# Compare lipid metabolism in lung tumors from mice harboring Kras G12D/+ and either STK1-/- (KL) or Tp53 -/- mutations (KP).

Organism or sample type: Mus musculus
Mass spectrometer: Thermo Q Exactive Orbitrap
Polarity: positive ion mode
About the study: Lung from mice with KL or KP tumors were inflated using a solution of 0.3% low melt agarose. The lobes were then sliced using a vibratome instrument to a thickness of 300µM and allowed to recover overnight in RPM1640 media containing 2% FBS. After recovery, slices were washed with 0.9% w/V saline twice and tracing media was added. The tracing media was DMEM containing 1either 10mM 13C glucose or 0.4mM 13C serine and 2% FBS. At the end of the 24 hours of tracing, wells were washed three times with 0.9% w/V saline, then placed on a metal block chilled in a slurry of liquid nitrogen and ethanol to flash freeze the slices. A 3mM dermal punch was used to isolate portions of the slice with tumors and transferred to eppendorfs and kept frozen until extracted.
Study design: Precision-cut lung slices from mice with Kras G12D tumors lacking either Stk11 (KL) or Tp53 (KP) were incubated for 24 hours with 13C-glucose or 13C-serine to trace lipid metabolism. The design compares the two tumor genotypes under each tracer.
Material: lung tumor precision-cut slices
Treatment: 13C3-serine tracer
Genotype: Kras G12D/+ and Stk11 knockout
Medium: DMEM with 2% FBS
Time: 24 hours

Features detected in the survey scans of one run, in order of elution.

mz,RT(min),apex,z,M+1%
394.329,6.74,2.5e6,1,22
354.336,6.74,1.9e6,1,20
669.444,6.74,7.9e5,1,26
324.289,6.74,7.8e5,1,22
553.372,6.74,6.5e5,1,27
385.178,6.74,6.3e5,-,-
397.331,6.75,8.0e5,1,26
688.416,6.76,2.4e6,1,35
273.180,6.76,6.8e5,1,13
370.331,6.76,7.5e6,1,23
392.313,6.76,3.8e6,1,21
348.289,6.76,1.8e6,-,-
452.277,6.77,3.5e6,1,23
644.494,6.77,9.0e5,1,32
445.308,6.77,8.7e5,1,25
349.294,6.78,1.6e6,1,16
502.373,6.78,1.5e6,1,26
366.321,6.78,1.2e6,1,17
493.293,6.80,2.3e6,-,-
533.285,6.80,1.5e6,1,21
475.282,6.80,9.1e5,1,25
511.303,6.81,2.5e6,1,24
471.379,6.82,7.3e5,1,27
690.434,6.82,6.8e5,1,41
424.342,6.83,5.6e6,1,28
559.324,6.83,1.8e6,1,26
622.407,6.83,8.2e5,1,41
313.321,6.84,3.0e6,1,21
332.321,6.84,1.3e6,1,20
600.468,6.84,1.3e6,1,33
590.321,6.85,3.7e6,1,35
566.321,6.86,6.1e6,1,29
574.339,6.87,2.8e6,1,27
448.342,6.87,2.4e6,1,30
454.329,6.87,2.2e6,1,24
592.350,6.87,1.3e6,1,27
458.347,6.87,9.1e5,-,-
614.332,6.87,7.7e5,1,32
398.326,6.87,7.4e5,1,19
393.240,6.88,7.7e5,1,20
486.349,6.88,6.6e5,-,-
509.337,6.89,2.7e6,1,26
504.306,6.89,1.9e6,1,23
305.268,6.89,1.8e6,1,17
387.130,6.89,8.5e5,1,20
539.311,6.90,6.1e5,1,23
517.330,6.91,3.5e6,1,23
556.442,6.91,1.8e6,1,30
500.275,6.92,6.4e5,1,22
478.293,6.93,4.2e6,1,26
508.340,6.93,1.0e6,-,-
382.262,6.94,1.8e6,1,20
548.274,6.95,1.4e6,1,28
361.273,6.95,7.2e5,1,27
524.275,6.96,2.3e6,1,26
348.274,6.96,1.5e6,1,17
410.266,6.96,8.5e5,1,26
445.308,6.97,4.8e6,1,22
311.294,6.97,2.0e6,1,20
413.348,6.97,6.1e5,1,24
706.465,6.98,6.6e5,1,43
486.324,6.99,3.1e6,1,26
512.416,6.99,2.2e6,1,29
471.379,6.99,1.2e6,1,27
261.242,6.99,1.0e6,1,16
504.334,7.00,3.0e6,1,26
332.320,7.00,1.5e6,1,22
468.314,7.00,1.3e6,1,24
558.295,7.00,1.1e6,-,-
326.378,7.01,6.9e6,1,23
526.315,7.01,1.2e6,1,27
579.387,7.01,9.0e5,-,-
606.295,7.02,6.4e5,1,39
603.387,7.03,6.7e5,1,37
582.295,7.04,9.4e5,-,-
428.316,7.05,7.4e5,1,33
390.297,7.07,4.3e6,1,21
468.389,7.07,2.7e6,1,26
650.402,7.07,1.8e6,1,42
427.364,7.07,1.4e6,1,27
350.305,7.08,4.6e6,1,23
624.387,7.08,1.1e6,1,42
356.316,7.08,8.3e5,1,30
333.278,7.08,7.0e5,1,23
500.274,7.08,6.7e5,1,27
548.274,7.09,2.3e6,1,31
636.387,7.09,1.4e6,1,37
694.465,7.09,8.7e5,1,38
524.274,7.10,2.9e6,1,30
570.355,7.10,2.9e6,1,29
422.324,7.10,1.6e6,1,27
405.263,7.11,7.5e5,1,32
534.295,7.13,2.7e6,-,-
508.339,7.13,1.8e6,1,37
478.329,7.13,1.5e6,1,22
555.388,7.15,1.6e6,1,29
638.402,7.16,1.5e6,1,37
424.363,7.17,2.3e6,1,23
535.299,7.17,6.7e5,-,-
546.355,7.19,2.2e6,1,28
326.305,7.19,1.0e6,-,-
528.308,7.20,1.4e6,1,31
307.333,7.22,2.5e6,1,20
289.323,7.22,2.1e6,1,20
282.279,7.23,4.7e6,1,22
313.273,7.23,2.1e6,1,19
676.417,7.23,1.7e6,1,37
682.428,7.23,8.4e5,1,33
300.289,7.24,4.5e6,1,23
634.369,7.24,2.6e6,1,30
476.274,7.24,1.6e6,1,30
668.413,7.24,8.1e5,1,39
329.247,7.24,3.8e6,1,24
402.357,7.24,1.8e6,1,23
373.211,7.24,1.7e6,1,23
367.203,7.24,7.9e5,1,26
381.335,7.24,7.2e5,1,31
421.340,7.25,2.3e6,1,23
352.320,7.25,8.5e5,1,24
296.294,7.25,7.2e5,1,20
367.194,7.25,7.2e5,1,25
648.385,7.26,3.6e6,1,31
341.305,7.26,1.2e6,1,24
258.279,7.27,2.8e6,1,18
336.326,7.27,2.5e6,1,25
380.337,7.27,1.8e6,1,11
592.337,7.27,1.6e6,1,36
623.316,7.27,1.3e6,1,29
616.358,7.27,7.8e5,1,29
583.323,7.28,6.0e6,1,31
601.334,7.28,2.9e6,1,29
363.310,7.28,1.7e6,1,22
285.242,7.28,9.2e5,1,18
662.402,7.28,8.3e5,1,37
608.392,7.29,1.5e6,1,33
730.464,7.29,7.1e5,1,37
284.331,7.30,1.5e6,1,26
538.314,7.30,6.9e5,-,-
600.324,7.31,7.0e5,-,-
515.313,7.31,1.6e6,2,56
529.323,7.31,9.4e5,1,29
526.313,7.32,3.0e6,1,36
404.315,7.34,2.4e6,1,32
478.329,7.34,1.8e6,1,42
552.329,7.35,8.2e5,1,28
594.308,7.35,6.9e5,-,-
322.274,7.37,1.8e6,1,27
534.295,7.38,4.8e6,-,-
528.308,7.38,4.2e6,1,24
546.355,7.38,3.1e6,-,-
370.331,7.39,1.6e6,1,24
327.229,7.39,9.7e5,1,24
319.284,7.40,1.7e6,1,16
535.299,7.40,1.5e6,-,-
315.174,7.41,1.3e6,1,26
547.358,7.41,1.1e6,-,-
341.305,7.41,8.6e5,-,-
555.388,7.42,2.3e6,-,-
513.318,7.42,1.4e6,1,34
495.309,7.42,9.3e5,-,-
319.299,7.42,8.9e5,1,18
336.326,7.43,6.7e6,1,22
475.297,7.43,1.8e6,1,32
444.368,7.43,1.1e6,1,35
436.282,7.44,1.7e6,1,26
622.407,7.45,6.2e6,1,34
285.242,7.45,3.6e6,1,16
303.253,7.45,2.1e6,1,19
313.273,7.45,1.4e6,-,-
620.392,7.45,1.2e6,1,36
376.318,7.45,8.1e5,-,-
492.325,7.45,7.1e5,-,-
476.275,7.46,5.0e6,1,19
622.371,7.46,1.7e6,1,37
325.235,7.46,1.2e6,1,19
680.450,7.46,1.1e6,1,40
480.308,7.47,3.8e6,1,25
309.349,7.47,2.4e6,1,21
504.308,7.47,1.2e6,1,34
526.431,7.47,8.3e5,1,24
674.483,7.47,7.2e5,1,33
409.331,7.48,2.7e6,1,31
326.305,7.48,2.0e6,1,19
308.295,7.49,1.7e6,1,25
302.305,7.50,3.3e6,-,-
304.312,7.50,3.3e6,1,17
303.308,7.50,1.8e6,-,-
360.362,7.51,2.2e6,1,27
637.390,7.51,6.5e5,-,-
275.258,7.52,1.7e6,1,14
610.371,7.52,6.7e5,1,34
636.423,7.53,1.9e6,-,-
636.387,7.53,1.7e6,-,-
324.326,7.54,9.5e5,1,18
411.369,7.56,3.8e6,1,22
335.294,7.56,2.0e6,1,24
462.298,7.56,1.3e6,1,25
430.331,7.56,1.2e6,1,21
725.616,7.56,9.9e5,1,46
632.392,7.56,9.7e5,1,31
482.405,7.56,8.6e5,1,25
637.427,7.56,7.1e5,-,-
390.277,7.56,6.7e5,1,25
342.336,7.57,7.3e5,-,-
303.232,7.57,6.7e5,1,25
694.465,7.58,2.3e6,1,38
362.303,7.58,1.8e6,1,19
572.371,7.58,1.7e6,1,32
399.369,7.58,7.6e5,-,-
560.311,7.58,9.8e5,1,31
515.387,7.59,4.8e6,1,26
638.439,7.60,1.5e6,1,37
624.387,7.60,1.0e6,1,39
414.357,7.60,8.4e5,1,22
417.336,7.62,2.4e6,1,27
646.408,7.62,1.7e6,1,36
286.310,7.63,3.5e6,1,20
250.086,7.63,1.6e6,1,24
362.211,7.63,1.5e6,1,24
399.326,7.63,1.0e6,1,31
660.422,7.63,9.2e5,-,-
379.238,7.64,3.2e6,1,25
578.381,7.64,7.1e5,1,32
716.448,7.65,9.2e5,1,40
579.509,7.65,1.3e6,1,34
597.520,7.66,1.4e6,1,40
438.379,7.66,7.0e5,-,-
434.311,7.66,6.9e5,1,28
331.263,7.66,6.3e5,1,25
510.355,7.68,3.2e6,-,-
688.499,7.68,2.8e6,1,39
693.455,7.68,2.7e6,-,-
619.502,7.68,2.3e6,1,37
457.329,7.68,1.3e6,1,29
384.193,7.68,1.0e6,1,23
452.373,7.68,8.5e5,1,29
403.305,7.69,6.2e6,1,26
530.324,7.69,1.5e6,1,32
548.371,7.69,7.0e5,1,31
502.290,7.70,4.2e6,1,24
532.337,7.70,2.5e6,1,29
473.340,7.70,1.8e6,1,27
344.262,7.70,1.2e6,1,21
522.319,7.70,1.1e6,1,29
371.327,7.70,9.2e5,1,24
441.261,7.70,6.7e5,1,27
672.525,7.70,6.5e5,1,35
690.432,7.70,6.1e5,-,-
343.295,7.71,1.6e6,1,20
355.252,7.71,1.3e6,1,19
676.416,7.71,1.1e6,1,30
566.381,7.71,1.1e6,1,30
462.354,7.71,9.6e5,1,29
602.370,7.71,9.1e5,1,37
620.391,7.71,8.1e5,1,34
329.268,7.72,6.5e6,1,19
311.258,7.72,2.6e6,1,19
668.390,7.72,1.3e6,1,32
261.088,7.72,1.1e6,-,-
594.376,7.72,1.0e6,1,42
365.277,7.72,8.7e5,-,-
672.421,7.72,2.8e6,1,41
634.405,7.72,1.2e6,1,32
427.245,7.72,9.2e5,1,25
551.435,7.72,6.4e5,1,32
536.335,7.73,1.6e6,1,31
429.318,7.73,1.3e6,1,22
594.353,7.75,2.2e6,1,29
580.397,7.75,1.6e6,1,30
357.240,7.75,1.0e6,1,21
317.247,7.76,1.6e6,1,24
269.247,7.76,1.2e6,1,20
439.314,7.76,1.1e6,-,-
405.263,7.76,7.5e5,1,27
339.250,7.76,6.7e5,1,26
572.371,7.77,4.7e6,1,31
363.310,7.77,4.5e6,1,21
380.337,7.77,7.7e5,1,18
329.245,7.77,7.7e5,1,24
301.211,7.78,2.1e6,1,15
628.499,7.79,7.4e5,1,31
410.293,7.79,1.2e6,1,18
545.361,7.79,7.5e5,1,30
454.277,7.80,1.9e6,1,27
356.316,7.80,1.6e6,1,24
518.301,7.80,6.7e5,1,26
537.369,7.81,7.0e6,1,27
660.423,7.81,2.3e6,1,38
389.268,7.81,1.7e6,1,24
514.381,7.81,1.0e6,-,-
682.405,7.81,6.3e5,1,43
532.337,7.82,2.4e6,1,26
520.316,7.84,6.6e5,1,21
556.397,7.85,2.2e6,1,32
532.365,7.86,1.3e6,1,33
514.355,7.86,1.2e6,-,-
578.379,7.86,9.4e5,1,31
552.306,7.86,8.3e5,1,37
491.344,7.86,7.2e5,1,27
554.347,7.86,6.1e5,1,27
530.324,7.86,5.4e6,1,30
327.232,7.86,2.4e6,1,22
280.263,7.87,1.1e6,1,19
417.332,7.88,2.0e6,1,22
584.473,7.89,9.9e5,1,32
548.371,7.90,2.6e6,1,28
333.300,7.90,7.5e5,1,19
350.326,7.91,6.8e5,1,18
341.247,7.92,9.8e5,1,20
468.308,7.92,9.2e5,1,30
495.321,7.92,8.1e5,-,-
462.295,7.93,1.5e6,1,23
652.418,7.93,9.8e5,1,36
403.284,7.93,2.4e6,1,25
337.273,7.93,1.5e6,1,19
263.237,7.93,1.3e6,1,23
355.283,7.94,2.7e6,1,19
379.284,7.95,3.4e6,1,24
305.247,7.95,7.5e5,1,22
482.262,7.95,6.6e5,-,-
287.237,7.95,6.1e5,1,21
377.266,7.96,2.3e6,1,21
662.439,7.96,9.7e5,1,34
299.258,7.96,7.7e5,1,22
401.266,7.97,2.2e6,1,22
371.101,7.97,1.4e6,1,20
339.250,7.97,8.0e5,1,20
540.447,7.98,9.6e5,1,28
338.342,7.99,2.8e6,1,23
355.340,7.99,1.2e6,-,-
378.334,8.00,1.5e6,1,21
506.361,8.00,1.5e6,1,26
530.358,8.04,8.0e5,1,29
664.419,8.05,8.4e5,1,38
508.377,8.06,3.1e6,1,30
546.353,8.08,7.4e6,1,28
684.396,8.09,8.2e5,-,-
1013.564,8.11,1.2e6,1,58
1037.564,8.11,7.4e5,1,74
947.554,8.12,1.8e6,1,57
972.481,8.12,1.8e6,2,108
974.958,8.12,1.3e6,2,103
656.808,8.12,1.2e6,2,80
669.331,8.12,9.8e5,1,37
1273.604,8.12,9.7e5,1,70
686.358,8.12,8.6e5,1,42
994.593,8.12,6.3e5,1,52
1290.630,8.13,4.3e6,1,76
697.361,8.13,4.3e6,1,33
1295.585,8.13,1.8e6,1,84
675.261,8.13,1.5e6,1,33
581.243,8.13,9.4e5,1,38
1291.132,8.13,8.1e5,1,44
705.342,8.13,6.6e5,1,36
696.353,8.14,4.4e6,-,-
669.486,8.14,7.0e5,-,-
686.439,8.15,1.5e6,1,52
796.512,8.15,6.2e5,1,42
678.470,8.17,1.5e6,1,39
608.393,8.18,2.0e6,1,34
504.306,8.18,1.1e6,1,30
676.417,8.18,7.2e5,1,32
622.408,8.20,3.7e6,1,38
676.455,8.25,1.2e6,1,42
580.361,8.28,1.3e6,1,28
642.514,8.28,7.1e5,1,39
583.419,8.30,8.0e5,1,34
562.326,8.31,3.0e6,1,28
729.647,8.31,2.4e6,1,46
1069.716,8.31,1.9e6,1,65
707.665,8.31,7.4e5,1,53
828.538,8.34,1.0e6,1,50
604.311,8.34,7.4e5,-,-
686.439,8.35,2.2e6,1,37
598.489,8.38,8.7e5,-,-
1005.688,8.38,6.7e5,1,57
504.306,8.40,4.2e6,1,26
703.539,8.40,6.3e5,1,43
963.642,8.41,4.2e6,1,51
611.499,8.41,1.6e6,1,37
985.624,8.41,1.4e6,1,49
633.482,8.41,6.7e5,1,38
526.288,8.41,6.4e5,1,26
680.450,8.41,6.3e6,1,39
700.455,8.41,2.4e6,1,39
702.432,8.41,9.0e5,1,39
523.325,8.43,2.4e6,1,28
683.544,8.45,2.2e6,1,41
554.463,8.48,7.3e5,1,31
550.387,8.49,1.8e6,1,29
716.532,8.52,8.6e5,1,44
721.487,8.52,8.4e5,1,42
543.419,8.56,2.0e6,1,28
600.403,8.59,9.9e5,1,36
678.471,8.60,1.5e6,1,38
558.356,8.68,6.1e5,1,34
712.456,8.69,7.6e5,1,40
529.178,8.72,7.6e5,1,20
928.737,8.73,1.2e6,1,51
925.727,8.73,8.6e5,1,64
